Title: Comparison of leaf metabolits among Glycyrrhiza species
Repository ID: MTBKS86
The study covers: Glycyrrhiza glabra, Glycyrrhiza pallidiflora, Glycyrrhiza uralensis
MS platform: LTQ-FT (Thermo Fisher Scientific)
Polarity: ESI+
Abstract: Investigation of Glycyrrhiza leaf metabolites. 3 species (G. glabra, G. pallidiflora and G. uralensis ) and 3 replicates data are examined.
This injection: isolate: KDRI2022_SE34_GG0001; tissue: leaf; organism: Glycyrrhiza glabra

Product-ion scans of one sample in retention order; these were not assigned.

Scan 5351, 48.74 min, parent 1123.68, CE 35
863.43:3 898.54:2 948.61:1 994.60:8 1037.65:4 1061.69:1 1065.62:100 1066.62:4 1095.65:4 1105.67:25

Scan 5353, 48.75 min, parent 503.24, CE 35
269.08:27 270.13:16 283.11:48 298.19:100 299.29:7 445.19:18 447.19:9 461.24:22 471.24:8 488.19:47

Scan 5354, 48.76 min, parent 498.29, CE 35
315.17:3 351.23:3 357.10:19 369.12:14 383.14:100 393.21:8 413.12:36 425.07:47 439.22:34 481.19:60

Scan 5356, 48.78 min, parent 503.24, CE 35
269.13:36 270.14:18 283.11:52 297.32:14 298.15:100 433.18:9 445.14:16 447.21:7 461.26:18 488.17:50

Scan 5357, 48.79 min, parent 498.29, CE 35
315.22:4 351.16:4 357.08:19 369.15:16 383.15:100 393.11:8 413.07:37 425.12:49 439.17:34 481.22:54

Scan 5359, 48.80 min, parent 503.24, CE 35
255.17:6 269.11:24 270.10:11 283.09:49 298.04:100 299.09:5 433.23:5 445.20:14 461.38:12 488.19:47

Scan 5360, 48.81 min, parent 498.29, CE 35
315.17:3 351.23:3 357.09:21 369.13:15 383.20:100 393.15:8 413.04:38 425.08:46 439.17:32 481.18:51

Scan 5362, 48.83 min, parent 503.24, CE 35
269.14:32 270.12:16 283.20:50 297.17:9 298.10:100 299.29:6 445.21:18 461.33:14 471.28:5 488.16:45

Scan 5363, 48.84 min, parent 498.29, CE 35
315.12:4 357.13:23 369.12:15 371.19:3 383.18:100 393.19:8 413.06:37 425.11:46 439.15:32 481.26:49

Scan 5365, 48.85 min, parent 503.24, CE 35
255.18:8 269.12:32 270.20:15 283.12:54 297.22:12 298.12:100 433.33:8 445.25:17 461.26:12 488.16:49

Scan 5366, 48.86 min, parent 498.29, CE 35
315.22:4 357.09:21 369.09:16 371.20:3 383.15:100 393.13:8 413.07:38 425.14:48 439.17:33 481.17:51

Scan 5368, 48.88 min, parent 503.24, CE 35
269.10:31 270.19:14 283.13:42 297.16:13 298.20:100 433.33:6 445.27:17 461.25:11 488.18:49 489.15:6

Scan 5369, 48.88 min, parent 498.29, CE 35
315.15:4 351.22:3 357.09:22 369.10:16 383.16:100 393.15:8 413.13:41 425.10:45 439.16:35 481.15:51

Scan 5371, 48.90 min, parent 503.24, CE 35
269.11:33 270.20:15 283.17:53 297.27:18 298.14:100 433.25:7 445.26:19 461.32:14 471.27:7 488.20:50

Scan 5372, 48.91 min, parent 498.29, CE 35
315.11:4 351.21:3 357.12:20 369.11:16 383.19:100 393.22:9 413.04:39 425.10:46 439.24:34 481.24:51

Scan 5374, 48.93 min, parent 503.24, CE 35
269.08:28 270.11:13 283.16:47 297.11:7 298.15:100 299.29:10 445.27:14 461.41:14 471.32:5 488.23:50

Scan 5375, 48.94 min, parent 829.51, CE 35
465.22:6 525.35:1 535.32:100 536.44:2 663.38:1 691.40:1 759.42:9

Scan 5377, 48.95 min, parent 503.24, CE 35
269.07:29 270.18:15 283.12:50 297.08:10 298.13:100 433.24:8 445.23:16 461.37:12 471.37:8 488.16:46

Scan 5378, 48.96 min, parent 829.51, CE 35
465.25:6 525.22:1 535.30:100 536.36:1 663.36:1 691.47:1 759.42:9 811.50:1

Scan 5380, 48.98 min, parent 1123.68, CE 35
863.44:2 898.59:2 948.69:1 994.58:8 1037.58:4 1061.64:2 1065.59:100 1066.71:4 1095.65:4 1105.65:25

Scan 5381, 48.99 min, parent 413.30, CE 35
191.06:6 245.18:15 273.18:100

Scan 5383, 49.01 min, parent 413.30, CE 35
191.17:7 245.20:15 273.18:100

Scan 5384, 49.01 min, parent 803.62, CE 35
521.46:29 680.89:22 729.30:48 735.66:15 737.19:25 745.52:18 747.26:100 759.33:22 775.44:15 785.42:99

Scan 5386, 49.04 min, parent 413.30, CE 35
191.18:6 245.27:15 273.19:100

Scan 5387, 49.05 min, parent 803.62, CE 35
522.40:16 638.52:24 641.28:27 680.94:19 691.21:21 734.47:20 737.49:28 747.29:100 785.18:43 786.07:16

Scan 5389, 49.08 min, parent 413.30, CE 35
191.11:6 245.17:14 273.29:100

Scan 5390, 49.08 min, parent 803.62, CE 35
393.28:25 522.37:22 639.54:23 641.53:25 691.35:38 735.31:71 737.01:32 743.43:22 747.36:57 785.22:100

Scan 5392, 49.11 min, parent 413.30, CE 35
191.13:7 245.18:15 273.21:100

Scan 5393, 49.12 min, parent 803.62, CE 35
393.27:33 519.37:23 623.56:26 638.70:45 729.44:30 735.54:44 737.41:88 747.36:86 767.15:21 785.41:100

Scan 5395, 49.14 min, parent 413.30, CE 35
191.17:6 245.24:14 273.19:100 383.31:1

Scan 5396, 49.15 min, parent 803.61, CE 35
393.30:43 638.70:65 640.99:38 671.37:38 691.11:34 729.15:50 734.25:47 734.95:36 747.31:54 785.22:100

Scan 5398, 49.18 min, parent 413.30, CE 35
191.08:6 245.24:14 273.20:100 383.32:2

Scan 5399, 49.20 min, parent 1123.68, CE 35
863.42:3 898.52:2 948.67:1 994.59:8 1037.62:4 1061.69:2 1065.61:100 1066.59:3 1095.64:4 1105.63:25

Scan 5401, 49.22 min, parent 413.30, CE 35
191.10:6 245.20:14 261.33:1 273.26:100 383.27:3

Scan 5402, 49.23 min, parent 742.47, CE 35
285.29:17 413.25:14 527.43:8 545.43:100 563.03:50 655.87:10 686.53:9 693.27:26 724.30:12 725.40:19

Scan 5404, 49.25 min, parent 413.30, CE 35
191.14:6 245.14:14 261.19:7 273.19:100 327.31:1 383.33:6

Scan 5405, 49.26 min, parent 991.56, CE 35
405.26:3 519.34:10 551.28:4 615.32:3 681.39:100 682.36:2 713.33:35 829.51:12 879.53:2 893.52:8

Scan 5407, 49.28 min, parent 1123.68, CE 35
863.47:3 898.65:2 948.62:1 994.56:8 1037.67:4 1061.68:1 1065.62:100 1066.60:3 1095.64:3 1105.65:25

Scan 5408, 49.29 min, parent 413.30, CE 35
191.15:7 245.21:19 261.20:24 273.19:100 327.27:2 383.36:18 395.39:3

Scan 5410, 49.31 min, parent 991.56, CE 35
405.14:2 519.34:9 551.31:4 615.34:3 681.38:100 682.36:2 713.34:45 829.49:14 879.49:2 893.55:8

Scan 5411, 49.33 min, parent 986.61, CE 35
405.38:4 497.54:4 569.41:14 659.37:65 660.51:4 661.46:5 729.33:15 731.28:100 825.67:22 967.64:4

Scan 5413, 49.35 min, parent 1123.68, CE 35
863.45:2 898.62:2 948.62:1 994.60:7 1037.65:4 1061.68:2 1065.59:100 1066.71:3 1095.67:4 1105.64:24

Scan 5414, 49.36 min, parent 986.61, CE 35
405.28:4 497.41:6 569.39:12 659.39:56 661.49:4 729.36:7 730.58:10 731.40:100 825.62:20 967.69:6

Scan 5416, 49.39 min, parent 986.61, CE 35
405.37:3 497.49:8 569.44:15 659.35:53 660.33:4 729.28:6 730.41:7 731.34:100 825.41:16 889.50:3

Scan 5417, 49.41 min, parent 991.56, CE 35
405.15:3 519.35:10 551.29:9 601.32:2 615.39:6 681.39:97 713.34:100 829.48:19 879.43:3 893.50:8

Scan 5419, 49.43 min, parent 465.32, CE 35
377.30:1 391.28:100 392.35:4 397.12:3 409.28:2 447.32:12

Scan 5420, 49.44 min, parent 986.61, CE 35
497.51:6 569.41:12 659.45:56 681.37:4 729.29:8 730.25:5 731.42:100 825.54:12 917.57:3 968.54:5

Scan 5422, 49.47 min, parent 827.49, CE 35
315.14:2 371.31:1 465.25:5 533.33:84 535.30:100 536.34:2 647.27:1 661.41:1 665.50:3 757.41:8

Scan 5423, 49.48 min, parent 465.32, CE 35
391.29:100 392.31:3 409.27:2 447.28:14

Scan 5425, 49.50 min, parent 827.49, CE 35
315.34:2 371.33:1 465.35:6 533.30:78 535.28:100 536.40:2 647.39:2 661.37:1 665.47:3 757.40:7

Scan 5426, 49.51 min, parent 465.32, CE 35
245.06:1 391.27:100 392.15:3 397.40:2 409.14:2 433.30:1 447.41:17 448.49:2

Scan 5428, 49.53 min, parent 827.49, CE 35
315.28:2 465.23:6 533.29:73 535.27:100 536.27:3 647.43:2 661.29:2 665.52:2 729.50:1 757.41:8

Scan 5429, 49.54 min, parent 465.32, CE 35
391.29:100 392.35:1 409.38:3 447.32:13

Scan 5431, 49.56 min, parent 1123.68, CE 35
863.44:3 898.56:2 948.61:1 994.58:7 1037.66:4 1061.72:2 1065.62:100 1066.70:3 1095.63:4 1105.65:24

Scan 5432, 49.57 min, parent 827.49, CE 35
315.24:2 371.34:1 465.27:6 533.31:72 535.31:100 536.40:2 661.42:1 665.48:2 729.47:1 757.46:8

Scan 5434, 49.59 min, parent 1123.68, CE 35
863.51:3 898.57:1 948.64:1 994.61:7 1037.65:4 1061.69:1 1065.63:100 1066.67:3 1095.63:4 1105.64:25

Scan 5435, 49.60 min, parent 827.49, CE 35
315.25:2 371.30:1 465.33:5 533.31:66 535.27:100 536.28:2 647.43:1 661.42:1 665.51:2 757.36:7

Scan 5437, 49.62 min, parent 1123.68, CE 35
863.46:3 898.52:2 948.57:1 994.58:8 1037.64:4 1061.73:2 1065.61:100 1066.70:4 1095.60:3 1105.64:24

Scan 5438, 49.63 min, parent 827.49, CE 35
315.19:2 465.29:6 533.28:69 535.28:100 536.21:2 647.41:1 661.46:1 665.54:2 729.39:1 757.38:7

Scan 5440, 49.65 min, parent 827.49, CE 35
315.34:2 371.35:1 465.24:5 533.32:67 535.31:100 536.29:2 647.39:1 661.42:1 665.42:2 757.46:7

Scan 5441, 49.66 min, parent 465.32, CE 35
391.27:100 392.38:3 409.15:3 447.36:12

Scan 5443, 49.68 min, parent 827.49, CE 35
315.21:2 371.29:1 465.28:5 533.31:63 535.30:100 536.40:2 647.46:1 665.53:3 757.38:7 758.33:1

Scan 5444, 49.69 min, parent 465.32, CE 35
391.30:100 392.23:2 409.24:2 437.39:2 447.30:14

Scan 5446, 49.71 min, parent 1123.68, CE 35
863.56:2 898.56:2 948.58:1 994.57:7 1037.66:4 1061.67:1 1065.63:100 1066.60:4 1095.66:3 1105.68:24

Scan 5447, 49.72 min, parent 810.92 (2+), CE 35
679.80:29 680.44:25 722.62:15 736.57:100 737.46:9 787.88:12 788.62:9 793.20:9 1164.52:17 1165.55:9

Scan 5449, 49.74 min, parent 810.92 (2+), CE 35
666.08:15 680.07:56 722.61:15 736.59:100 737.45:8 787.83:10 788.57:12 793.23:9 1164.48:16 1165.53:10

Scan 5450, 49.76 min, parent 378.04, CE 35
309.97:100

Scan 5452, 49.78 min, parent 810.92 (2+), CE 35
666.08:13 679.79:29 680.47:24 722.39:7 736.57:100 787.89:11 788.57:9 793.22:10 1164.53:17 1165.58:10

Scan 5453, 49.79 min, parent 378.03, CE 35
309.98:100

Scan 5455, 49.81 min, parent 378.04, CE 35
309.98:100

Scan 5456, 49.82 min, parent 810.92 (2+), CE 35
666.07:13 679.82:29 680.47:26 723.02:8 736.59:100 787.91:11 788.60:11 1065.46:8 1164.52:16 1165.57:9

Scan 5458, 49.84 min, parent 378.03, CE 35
309.98:100

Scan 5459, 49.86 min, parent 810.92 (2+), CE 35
679.87:35 680.51:24 722.64:14 736.55:100 737.43:10 787.85:10 788.48:13 793.14:9 1164.50:18 1165.56:9

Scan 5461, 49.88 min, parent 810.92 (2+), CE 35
666.08:27 679.85:54 680.53:38 722.62:22 736.34:100 737.01:79 788.05:29 1065.45:14 1164.50:28 1165.54:15

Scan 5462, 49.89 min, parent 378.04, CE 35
309.97:100

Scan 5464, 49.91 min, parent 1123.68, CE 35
863.55:2 898.59:2 948.66:1 994.57:7 1037.66:4 1061.71:1 1065.61:100 1066.54:3 1095.63:3 1105.66:24

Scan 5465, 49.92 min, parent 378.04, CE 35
309.97:100

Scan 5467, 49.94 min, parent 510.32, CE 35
313.09:35 327.20:5 367.23:11 369.08:89 381.13:63 395.20:11 423.19:5 425.12:17 437.17:100 493.20:24

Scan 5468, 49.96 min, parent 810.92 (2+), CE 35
665.86:9 680.06:52 722.64:14 736.55:100 737.42:10 787.85:9 788.50:12 1164.55:19 1165.54:9 1221.53:8

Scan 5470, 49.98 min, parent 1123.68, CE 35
863.49:3 898.56:2 948.61:2 994.60:7 1037.62:4 1061.64:2 1065.61:100 1066.63:3 1095.64:4 1105.66:24

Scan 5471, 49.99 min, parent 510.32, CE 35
313.08:38 367.24:12 369.12:86 381.18:64 395.25:12 423.13:5 425.26:17 437.15:100 442.17:5 493.23:25

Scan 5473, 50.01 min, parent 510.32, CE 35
313.12:37 367.23:13 369.13:85 381.15:67 395.18:13 423.21:6 425.23:18 437.18:100 442.16:5 493.27:25

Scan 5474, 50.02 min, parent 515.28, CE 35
446.16:64 447.21:100

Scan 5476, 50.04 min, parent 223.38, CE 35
151.04:3 159.05:68 160.04:13 180.04:8 186.94:51 187.97:30 194.97:100 196.00:6 197.05:28 204.95:18

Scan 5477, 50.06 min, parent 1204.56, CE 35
791.58:2 898.39:3 961.60:4 1082.54:100 1083.62:26 1119.83:5 1140.63:17 1141.68:5 1176.50:12 1186.58:3

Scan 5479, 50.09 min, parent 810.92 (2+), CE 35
665.87:9 679.87:31 680.50:23 722.65:13 736.58:100 737.47:8 788.10:18 793.62:7 1164.53:17 1165.57:9

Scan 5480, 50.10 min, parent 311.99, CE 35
204.02:21 206.08:10 210.08:6 211.07:8 246.01:69 247.06:14 248.04:34 270.05:55 283.31:16 284.00:100

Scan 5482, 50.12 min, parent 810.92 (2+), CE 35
666.10:13 680.08:49 722.47:8 736.64:100 788.13:18 793.22:8 1065.46:7 1164.53:16 1165.57:9 1221.57:7

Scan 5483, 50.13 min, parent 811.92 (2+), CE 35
666.31:14 680.31:50 681.01:31 722.89:12 736.81:100 737.55:65 788.65:29 794.16:11 1165.55:20 1166.55:10

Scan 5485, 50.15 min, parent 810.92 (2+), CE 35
666.07:20 679.86:54 680.50:32 722.62:21 736.36:100 737.01:68 788.08:27 1164.55:27 1165.61:16 1221.55:13

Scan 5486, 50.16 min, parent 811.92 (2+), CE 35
666.22:13 666.99:13 680.51:88 681.46:14 722.81:12 736.83:100 737.53:91 788.71:31 1165.57:24 1166.56:17

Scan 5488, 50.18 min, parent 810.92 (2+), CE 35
666.06:14 680.03:45 722.60:11 736.64:100 787.89:9 788.62:10 793.17:8 1065.47:7 1164.50:16 1221.60:7

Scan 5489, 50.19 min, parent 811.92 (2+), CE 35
666.32:14 680.27:50 681.06:21 722.86:13 736.80:100 737.52:47 788.61:26 793.74:12 1165.55:21 1222.57:9

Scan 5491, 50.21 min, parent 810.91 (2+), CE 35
666.07:15 680.06:48 722.38:8 723.03:8 736.64:100 787.85:11 788.54:9 1164.52:16 1165.55:9 1221.59:7

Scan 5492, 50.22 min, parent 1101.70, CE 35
485.33:16 486.30:7 607.35:11 647.26:28 665.29:100 891.39:7 892.31:6 970.47:6 1043.36:17 1083.58:28

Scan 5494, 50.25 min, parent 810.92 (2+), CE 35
666.15:26 679.86:53 680.49:35 722.65:24 736.29:100 736.97:78 788.12:30 1164.54:29 1165.57:16 1221.55:13

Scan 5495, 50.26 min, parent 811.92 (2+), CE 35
666.25:14 680.28:54 681.04:36 722.82:14 736.83:100 737.52:80 788.36:16 789.07:18 1165.55:23 1166.56:13

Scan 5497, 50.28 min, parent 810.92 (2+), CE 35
666.09:14 680.09:60 722.65:17 736.60:100 787.91:10 788.54:10 793.20:8 1164.52:18 1165.54:9 1221.59:8

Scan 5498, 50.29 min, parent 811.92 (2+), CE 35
666.25:13 680.28:52 681.03:29 723.02:18 736.82:100 737.52:62 788.65:26 793.73:12 1165.58:19 1166.59:12

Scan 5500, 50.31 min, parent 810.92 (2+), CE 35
665.83:9 679.89:30 680.51:25 722.61:14 736.62:100 787.90:9 788.56:9 1065.48:9 1164.56:15 1165.56:9
